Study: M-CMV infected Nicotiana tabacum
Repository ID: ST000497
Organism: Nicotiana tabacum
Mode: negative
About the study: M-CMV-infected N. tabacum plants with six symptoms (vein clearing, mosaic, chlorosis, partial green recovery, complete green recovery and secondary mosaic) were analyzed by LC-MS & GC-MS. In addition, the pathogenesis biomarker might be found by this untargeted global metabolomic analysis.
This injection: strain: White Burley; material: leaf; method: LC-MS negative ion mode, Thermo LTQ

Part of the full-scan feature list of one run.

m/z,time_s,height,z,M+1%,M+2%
222.2,2,1.1e3,-,-,-
96.0,13,7.7e2,-,-,-
222.1,17,8.9e2,-,-,-
228.9,22,1.1e3,-,-,-
266.6,23,6.8e2,-,-,-
96.1,27,9.6e2,-,-,-
144.1,29,1.4e3,-,-,-
228.3,30,9.1e2,-,-,-
266.9,32,7.4e2,-,-,-
405.0,33,2.4e3,1,18,-
613.0,34,1.7e3,-,-,-
391.1,34,1.6e3,-,-,-
246.9,34,1.1e3,-,-,-
638.2,34,1.0e3,-,-,-
426.3,34,7.5e2,-,-,-
409.1,34,2.7e3,-,-,-
203.1,35,5.4e3,-,-,-
504.9,35,1.2e3,-,-,-
88.3,35,3.4e3,-,-,-
110.2,35,1.4e3,-,-,-
158.9,36,4.8e3,-,-,-
294.9,36,4.7e3,-,-,-
454.8,36,4.6e3,-,-,-
277.0,37,5.8e3,-,-,-
151.0,37,5.6e3,-,-,-
351.0,37,5.2e3,-,-,-
382.1,37,5.1e3,-,-,-
486.2,38,5.7e3,-,-,-
553.0,38,5.7e3,-,-,-
453.0,38,5.5e3,-,-,-
494.8,38,5.5e3,-,-,-
470.8,38,5.4e3,-,-,-
526.8,38,5.4e3,-,-,-
322.9,38,5.3e3,-,-,-
305.0,38,5.3e3,-,-,-
730.6,38,5.3e3,1,67,-
434.9,38,5.3e3,-,-,-
560.0,38,5.2e3,1,52,-
592.1,38,5.1e3,-,-,-
347.9,38,5.1e3,-,-,-
